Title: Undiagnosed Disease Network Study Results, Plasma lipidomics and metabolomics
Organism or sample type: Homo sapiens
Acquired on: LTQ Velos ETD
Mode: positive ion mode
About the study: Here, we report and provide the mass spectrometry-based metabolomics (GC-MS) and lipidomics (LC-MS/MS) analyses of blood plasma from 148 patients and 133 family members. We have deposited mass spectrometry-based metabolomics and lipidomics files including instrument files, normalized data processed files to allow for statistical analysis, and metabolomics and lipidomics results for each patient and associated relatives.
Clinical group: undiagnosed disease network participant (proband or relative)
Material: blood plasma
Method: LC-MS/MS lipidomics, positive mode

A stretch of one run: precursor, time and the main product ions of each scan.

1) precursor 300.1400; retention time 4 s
114.9582[203],122.9602[351],137.0298[267],156.0031[208],164.0613[345],165.0960[292],200.8737[262],210.1594[324],211.1100[177],212.1481[373],218.2300[183],225.1936[180],226.0803[625],237.2292[306],242.1510[1070],254.2246[658],255.2742[1002],258.2552[187],265.2588[870],266.2380[181],282.2563[3327],283.1574[9999]

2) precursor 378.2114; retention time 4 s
97.0641[9999],99.0435[9425],111.0799[3987],113.0594[3825],115.0748[7567],127.0895[2825],223.0735[2918],260.0089[3217],266.0003[3564],360.1105[4005],360.2142[6132]

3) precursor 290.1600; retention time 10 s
166.9929[108],169.0349[1067],185.0589[368],225.9325[174],227.1456[2312],237.1837[135],245.1585[156],255.0871[459],272.2217[1051],273.1082[9999],273.9290[163]

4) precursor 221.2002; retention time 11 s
85.1118[108],109.1061[499],111.0297[317],123.0575[128],125.1199[389],129.0733[198],133.0283[419],136.9590[192],149.1546[113],153.0768[240],161.1186[1427],163.1181[2007],164.1343[265],165.0930[1061],177.1401[546],179.2183[1322],179.9980[146],181.0738[197],185.0968[783],193.1123[1634],203.1112[9999],204.1168[658]

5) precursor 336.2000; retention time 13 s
99.0286[1542],101.0524[2044],113.0231[677],115.0199[1725],123.0339[3444],131.0536[1105],154.0388[671],168.9496[2025],173.0289[1312],206.0943[804],222.1474[924],251.0593[729],258.2239[740],262.0972[738],273.2310[702],276.2075[1207],278.0482[832],290.1555[809],300.1806[943],301.1609[2778],318.2250[9999],319.1935[9428]

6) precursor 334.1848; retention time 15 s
97.0619[3574],99.0632[2617],101.0549[4460],108.9580[3010],111.0633[1420],113.0405[3789],115.0680[2898],123.0771[1278],131.0089[926],141.0223[1526],149.0294[2951],157.0044[1849],167.1018[2446],169.0378[3330],171.0172[3154],204.0879[918],257.1753[1025],271.1826[1193],274.1693[1318],299.1984[2893],316.2856[4714],317.1306[9999]

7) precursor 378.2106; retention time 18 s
95.0370[920],97.0956[1658],99.1306[3518],113.0043[2932],115.0301[2383],123.0444[2234],139.0341[852],157.1465[2262],213.1299[1494],215.1104[749],217.1526[738],241.2480[953],262.2743[772],265.0781[1395],292.7423[2123],315.2761[2815],318.2113[2257],320.2282[948],333.2159[1438],343.1408[1285],360.2714[9999],361.1674[6059]

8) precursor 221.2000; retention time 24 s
107.0664[283],109.0173[427],110.9106[264],113.0284[219],118.9522[329],120.9589[886],123.1063[405],124.9750[919],137.0292[302],149.0883[709],151.1622[504],159.0867[720],161.1329[1155],163.1455[832],164.8249[386],175.0985[1937],177.0524[867],179.2057[1034],189.1003[457],193.1119[319],203.1459[9999],204.1526[788]

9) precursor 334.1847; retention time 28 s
97.1111[4248],98.9979[1691],101.0756[4340],108.9678[1656],111.0050[1621],112.9872[2766],114.9931[4018],123.0372[1617],125.0534[1042],126.8762[1159],130.9274[1610],138.9683[1930],148.9798[2822],155.0931[1080],157.0173[1479],167.0531[2041],169.0395[2976],171.0660[4731],225.1384[1220],299.1963[2685],316.2482[4008],317.1569[9999]

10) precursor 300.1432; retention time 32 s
95.0468[276],123.0381[352],136.0761[261],152.0790[225],152.9571[286],192.0897[289],199.0644[346],212.0243[207],226.1501[269],237.1049[457],240.0719[232],241.1251[484],253.1233[359],254.1410[558],255.1171[1102],256.9834[250],258.1211[219],264.1586[291],265.1825[906],266.8826[514],282.0150[4101],283.0829[9999]

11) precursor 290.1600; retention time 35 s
167.0330[150],169.0704[1053],185.0999[461],227.0218[1676],245.0012[148],255.0838[439],272.2222[865],273.0645[9999]

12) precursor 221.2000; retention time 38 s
99.0171[197],109.0569[264],111.1146[654],113.1139[517],121.1166[291],123.1359[620],125.0414[1452],137.1206[1028],139.0230[495],143.9674[284],145.0327[418],149.0282[324],151.1741[514],159.1050[467],161.2117[1921],175.1998[1675],177.2261[886],179.0678[1167],189.1263[410],193.1258[1435],203.2029[9999],204.0815[1189]

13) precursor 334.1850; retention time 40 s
97.0401[5527],99.0860[2873],101.0332[4702],108.9600[3283],111.0717[3000],112.9682[5449],115.0739[4624],123.0889[3069],130.9592[1701],139.0877[1701],141.0125[1518],148.9844[2015],156.9862[1950],167.0883[1943],169.0511[5849],171.1201[5102],204.1974[1556],257.0577[1809],274.2525[1405],299.2498[3029],316.3076[5458],317.1786[9999]

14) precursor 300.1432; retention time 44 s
158.1679[144],167.0667[161],203.1152[147],203.9669[169],215.0275[228],224.9907[244],226.0182[236],230.1382[214],235.9445[157],240.2177[422],253.0335[167],254.1157[859],255.2461[789],256.1876[282],258.1826[384],259.0761[273],264.0230[501],265.2184[498],268.0648[149],281.1776[238],282.1111[3535],283.0789[9999]

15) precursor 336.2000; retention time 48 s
97.1048[734],98.9871[914],101.0839[893],113.0257[2303],114.9900[1944],123.0461[1728],125.0476[816],131.0452[1506],141.0557[812],143.0440[950],155.2004[1664],169.1214[1412],243.0981[931],261.2171[729],262.2809[752],273.1123[1333],276.2291[929],278.0937[734],291.1055[718],301.1687[3576],318.2004[7587],319.2308[9999]

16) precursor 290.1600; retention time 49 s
169.0050[1194],184.9940[519],227.1457[1979],245.1974[133],253.8745[102],255.1892[464],271.2746[152],272.3228[975],273.0930[9999]

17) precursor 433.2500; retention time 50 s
123.0502[760],126.9960[976],263.0403[839],271.0772[1393],275.2246[1233],293.1158[808],319.1305[1102],320.9922[2971],322.9209[950],335.2272[781],345.2567[2214],356.1882[1048],359.3045[1105],370.3472[746],373.0738[2707],375.1870[1947],387.3022[1431],389.2827[962],397.2058[1561],398.3026[1316],415.3003[8627],416.2970[9999]

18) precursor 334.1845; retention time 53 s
96.9960[3828],99.0114[2907],101.0700[4931],109.0237[2225],111.1378[1681],113.0103[3061],115.0243[3686],122.9964[1575],125.0839[1265],137.1028[820],149.0023[2505],155.1151[1326],157.1635[1305],167.1365[2140],169.1171[3579],171.1144[3571],181.2062[925],204.1543[2049],273.9526[911],299.1366[2527],316.1592[3562],317.2240[9999]

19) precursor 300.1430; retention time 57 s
99.1019[301],109.0230[290],110.0916[517],177.0505[289],184.0394[384],188.0642[332],194.0337[258],218.1448[277],223.0647[553],224.2756[265],225.1429[447],237.1434[311],240.2410[438],241.1965[289],242.1044[364],254.2373[403],255.2354[1494],259.0655[773],264.1911[790],265.1926[910],282.1567[5302],283.1376[9999]

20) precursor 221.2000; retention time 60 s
97.1360[147],113.0309[310],121.9259[128],123.1038[486],125.0550[500],133.0438[288],135.0609[390],137.0329[222],151.0835[369],160.9738[3054],161.8759[168],163.1472[1138],165.0727[470],173.0389[164],175.1546[1877],177.0824[352],179.0696[1644],184.9074[595],189.0981[209],193.1348[662],203.1096[9999],204.1311[607]

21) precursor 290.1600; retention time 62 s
127.0460[207],169.0647[1164],185.1750[311],226.1473[150],227.0984[2069],237.2973[134],255.1715[397],273.1394[9999],273.8350[111]

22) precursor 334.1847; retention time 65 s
97.0181[2744],99.1133[1498],100.9691[3210],108.9809[2842],111.0421[1576],112.9564[3154],115.0154[2546],123.0154[2104],131.0305[1053],141.0671[863],149.0587[2683],155.0588[1765],157.0142[1465],167.0239[2824],169.0452[2651],171.0988[4948],173.1348[874],187.1153[926],256.9821[1053],299.2016[2258],316.3209[3437],317.2108[9999]

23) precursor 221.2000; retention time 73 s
57.0874[189],63.0889[235],109.0544[840],111.0839[202],121.0957[476],123.1050[436],132.9995[473],137.0792[218],143.1384[345],147.1194[283],149.0003[820],151.1639[249],159.1098[450],161.1183[1650],163.1408[1888],165.0168[436],175.2204[2614],177.1333[809],179.1119[1791],185.1535[188],193.1263[1183],203.1019[9999]

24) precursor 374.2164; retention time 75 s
123.0599[833],205.1450[807],217.1188[579],229.1451[660],230.2744[544],255.2660[539],271.0755[1637],277.0097[702],286.8282[842],293.0814[713],298.1317[779],301.2123[559],314.6781[1584],315.3687[2566],316.1875[613],317.0965[2440],329.1914[2036],331.1537[2143],340.0206[1638],347.1940[777],357.1573[9999],358.2079[6147]

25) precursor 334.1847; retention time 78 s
96.9166[3213],98.9614[1743],101.0638[3130],108.9898[2055],110.9630[1047],112.9592[2455],115.0309[1943],123.0076[1719],130.9419[940],139.0205[821],141.0168[1037],148.9837[2204],156.9537[1034],167.0674[1987],169.0596[1990],170.9810[3337],203.9951[1069],256.9501[1157],271.0274[804],299.1089[2104],316.3011[2203],317.2185[9999]

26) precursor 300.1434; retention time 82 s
111.0675[297],140.8639[295],165.1700[314],168.0663[396],169.1355[382],194.1271[415],212.1846[372],218.1723[317],222.2303[350],236.2692[416],238.0633[517],239.8936[495],241.1970[668],242.2130[391],254.3008[1144],259.2283[318],264.2060[603],265.2086[603],272.7205[531],282.0863[4997],283.2314[9999],284.1001[340]

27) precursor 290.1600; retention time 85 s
168.9931[1407],185.1488[479],227.0953[1971],237.0862[148],245.0387[239],255.1191[255],262.2659[131],272.2067[1078],273.0511[9999],273.8176[138]

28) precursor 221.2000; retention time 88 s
95.1182[431],109.0529[1182],111.0963[476],113.0565[748],123.0752[655],125.0536[582],126.9910[192],133.0227[573],138.9291[288],147.0605[493],149.0596[617],161.0716[1897],161.9916[708],163.0922[1994],165.1148[249],175.1340[3603],177.1142[580],179.1016[1417],185.2383[437],193.1008[2179],198.0030[244],203.1368[9999]

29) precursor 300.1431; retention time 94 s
109.0337[219],129.0694[183],139.0836[193],168.0049[195],170.0119[268],203.8987[192],212.2281[414],240.1753[1093],241.0125[250],243.1375[184],252.8345[302],254.1908[762],255.0675[641],256.0852[201],257.1193[196],259.1351[588],264.2629[630],264.9009[337],272.3023[283],273.1270[211],282.1687[4792],283.1320[9999]

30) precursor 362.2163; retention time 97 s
95.1219[408],97.0399[1416],99.1219[1194],101.0864[925],111.0970[837],113.0005[1374],115.1284[477],123.0324[610],125.1502[447],139.0231[497],157.0402[821],232.1738[669],277.1878[429],285.2426[524],299.1634[1031],302.1260[874],317.2029[592],326.2817[427],327.3129[1265],343.3884[440],344.2627[2588],345.2429[9999]

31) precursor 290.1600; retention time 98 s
169.0806[1445],185.0986[299],227.1012[2002],255.1891[361],272.0970[1018],273.1216[9999],273.8409[110]

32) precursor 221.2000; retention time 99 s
107.0441[183],109.0378[650],111.0942[260],112.9340[1033],123.1040[253],125.0588[587],133.1714[185],134.8331[466],137.0893[160],139.0327[364],147.0388[712],150.1860[135],161.1301[1418],162.0104[398],163.1158[1655],165.1049[956],175.2206[1665],177.0768[1179],179.1310[1176],189.1265[521],193.2457[362],203.1366[9999]

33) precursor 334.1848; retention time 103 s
97.0432[4318],99.0259[1716],100.9531[3291],108.9220[2198],110.9779[1813],113.0182[2512],115.0462[2602],123.0511[1511],139.0417[1257],140.9793[1537],149.0197[1936],156.9532[1439],167.0565[1843],168.9746[3376],171.0267[4907],257.1024[1487],271.1615[1184],274.0830[1063],289.2535[1405],299.1264[2015],316.2358[2732],317.0854[9999]

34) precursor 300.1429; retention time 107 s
123.0796[207],124.0843[182],183.1069[439],198.0286[285],212.2540[417],215.9788[166],222.2826[472],223.0924[228],225.1382[193],226.0674[221],235.0853[177],240.0947[707],240.9008[240],241.9724[274],254.1271[1146],255.1615[913],258.1825[163],263.2888[177],264.1592[718],282.0844[4304],283.0758[9999],283.8980[238]

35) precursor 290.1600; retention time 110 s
127.0960[133],169.0980[1222],227.0470[1799],245.2419[172],255.2985[277],271.9509[562],273.1519[9999],273.9731[131]

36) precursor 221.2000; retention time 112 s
109.0862[2181],111.0354[1070],113.1482[395],118.9517[525],121.1257[248],125.0286[835],133.1493[528],137.1201[649],145.0835[341],147.1732[355],149.1262[342],159.0519[463],160.9862[3845],163.1908[1741],165.0525[997],175.1156[1913],175.9604[274],177.1708[959],179.1636[2044],193.1865[1267],203.1219[9999],204.0608[491]

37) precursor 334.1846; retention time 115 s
97.0730[3332],99.0667[1744],100.9816[3122],109.0039[2358],111.0642[1904],112.9671[2215],114.9660[2278],123.0615[983],141.0472[1048],148.9750[2951],154.9845[738],157.0201[1291],166.9744[1362],168.9885[2754],171.0859[4480],187.1445[1170],204.0865[1052],257.1566[803],267.1731[1042],299.1515[1782],316.2043[3877],317.0782[9999]

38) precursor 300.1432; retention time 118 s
142.0386[319],152.9409[153],166.1993[153],168.9864[165],181.0162[142],184.1186[248],211.1481[250],212.1141[617],229.0797[170],240.1100[963],241.0969[449],242.1685[296],244.1855[153],254.1700[970],255.2122[1139],256.1194[186],259.2075[469],264.1477[492],265.0451[821],276.9285[223],282.1647[4509],283.1140[9999]

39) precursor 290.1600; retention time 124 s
169.0525[1056],185.1936[376],227.1345[1919],245.0935[249],255.0954[379],258.1852[134],273.1761[9999],274.1300[133],282.2802[130]

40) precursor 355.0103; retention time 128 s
103.0922[216],182.9955[204],191.1424[225],229.0553[244],235.1145[867],239.1093[303],247.1038[764],250.9694[183],265.0155[322],267.1448[166],279.0828[1653],281.2715[176],293.0272[2280],294.9622[2768],296.0529[287],309.0352[9999],310.0103[440],311.0591[1483],319.2220[235],336.1205[410],337.0592[6088],338.0100[248]

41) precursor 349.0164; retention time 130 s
215.0695[430],233.0398[222],259.0851[102],261.0370[1799],280.6890[161],305.0334[9999],305.9286[146],313.1550[198],317.6772[306],331.3361[799],332.3041[131]

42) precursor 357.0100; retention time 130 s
103.0387[63],143.0813[175],160.0604[61],229.0817[58],240.9970[77],247.0919[1149],248.0955[154],252.9969[193],267.0122[279],295.0090[144],295.9931[228],296.9867[1725],310.0087[249],311.0022[1520],313.0174[142],338.9968[157],357.0078[9999]

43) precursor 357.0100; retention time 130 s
247.1528[266],251.3159[306],253.1362[222],258.8718[344],265.1353[516],294.7943[1227],295.9818[467],296.9612[1141],309.0844[237],310.1056[505],311.1099[3527],312.0647[543],313.0750[504],321.1816[320],324.3832[277],333.0203[1146],333.8173[641],338.1290[381],339.1010[2739],340.0912[381],347.7413[9999],348.7043[877]

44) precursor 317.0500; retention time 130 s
271.0500[2197],289.0606[9999],299.0451[2786]

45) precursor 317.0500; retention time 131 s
111.0150[265],112.9760[197],123.0236[242],163.1386[203],167.2041[208],171.1089[210],188.1911[214],217.1664[218],239.2257[456],247.2680[201],253.2036[261],258.7276[524],270.2303[978],271.0739[7572],273.1556[415],275.2063[358],281.3244[255],282.2385[283],289.0706[5585],299.0640[9999],300.1391[1379],317.0501[1273]

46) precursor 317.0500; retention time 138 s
182.0420[316],183.0456[361],231.0554[440],243.0550[409],258.0780[329],271.0500[2080],289.0604[9999],299.0448[2364]

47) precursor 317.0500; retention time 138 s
122.0567[1395],139.1634[349],149.0850[393],161.0057[369],177.0099[324],182.2289[711],219.1481[442],241.2272[317],257.1316[678],270.2537[397],271.0909[4719],272.7732[398],281.1750[619],282.1637[325],285.2180[398],287.1192[362],288.9670[2463],294.8994[449],298.2920[1038],299.1318[9999],300.2659[2221],301.1478[549]

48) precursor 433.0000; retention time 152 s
186.9243[163],267.7512[160],268.9229[9999],350.9416[984],415.2168[4126],416.2155[1603]

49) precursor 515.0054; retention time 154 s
104.9919[3364],186.9950[9999],268.9980[5170]

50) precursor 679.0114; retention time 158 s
104.9919[1104],186.9952[4921],268.9240[114],268.9980[9999],351.0013[144]

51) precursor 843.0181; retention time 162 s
432.9022[223],514.9319[2837],596.9471[729],677.5799[399],678.9537[9999],759.8304[315],760.9608[3686]

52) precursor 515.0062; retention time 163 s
104.9919[3327],186.9950[9999],268.9980[4958]

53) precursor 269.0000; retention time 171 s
104.9919[9999],181.0830[200],186.9118[163],186.9950[2678]

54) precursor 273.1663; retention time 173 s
72.1028[202],86.1161[583],88.0576[1249],89.0834[322],128.0809[375],133.0351[4475],141.0450[203],167.1252[997],168.1419[2795],177.2011[329],183.1394[598],191.1163[909],203.0485[295],213.1728[601],215.2042[995],227.2516[6943],231.1234[808],241.1126[657],245.2312[582],254.2791[499],255.2201[9999],256.1476[3091]

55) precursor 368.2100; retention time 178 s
97.0757[326],98.0836[163],98.0961[280],125.0820[2678],162.0549[1062],174.0549[1088],187.0502[593],188.0706[132],199.0502[443],200.0704[459],207.1603[1880],214.0861[130],216.1017[754],217.0605[158],224.0706[116],241.0970[1737],243.1125[367],258.1235[1562],286.1295[9999],368.2076[9320]

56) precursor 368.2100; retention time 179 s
124.9980[2035],161.9662[568],174.0688[160],207.1082[3488],216.0387[493],241.0351[471],258.0939[621],286.0895[9999],340.1754[177],350.2966[128]

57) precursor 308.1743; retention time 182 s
99.0459[468],101.0037[944],123.0848[627],128.9097[1379],133.0244[614],170.9013[1273],176.0455[3393],179.1489[523],218.1116[3139],234.2436[607],245.1888[626],248.0594[2646],249.2614[921],250.1287[621],255.2181[493],261.1540[572],262.0895[771],271.2818[475],273.1614[1424],276.1602[637],290.2028[9999],291.1699[5126]

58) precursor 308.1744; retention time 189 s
129.0414[2205],171.1158[3177],176.0683[5242],178.1741[1099],179.1219[1342],195.0312[1041],204.1375[1185],210.2585[923],218.1688[5259],235.1765[1148],236.0889[1471],237.1572[903],247.1232[1105],248.1483[1134],250.2112[1862],253.2917[847],261.1440[791],266.2784[862],272.1819[791],289.1466[4225],290.1380[9999],291.1457[5144]

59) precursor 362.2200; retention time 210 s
97.0960[1467],99.0024[1835],101.0630[784],111.0763[1005],112.8869[967],115.0456[568],123.0564[965],157.0797[1638],232.0764[1262],285.0179[845],288.1399[708],295.2311[788],299.2209[1111],302.2045[1261],303.0921[1672],316.3270[1050],317.2047[788],320.1529[649],327.2234[2345],343.1964[851],344.2226[4399],345.1305[9999]

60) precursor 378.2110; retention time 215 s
97.0641[9713],99.0437[9613],101.0588[5558],107.0857[3394],111.0800[3957],113.0593[9698],115.0750[6841],127.8735[4284],141.0908[6722],172.1264[2817],174.1112[3504],189.1501[3976],206.1541[9999],215.7989[3716],292.2639[4041],341.0809[5286],349.1043[3647],360.1083[4255],360.2729[4332],373.1345[6426]
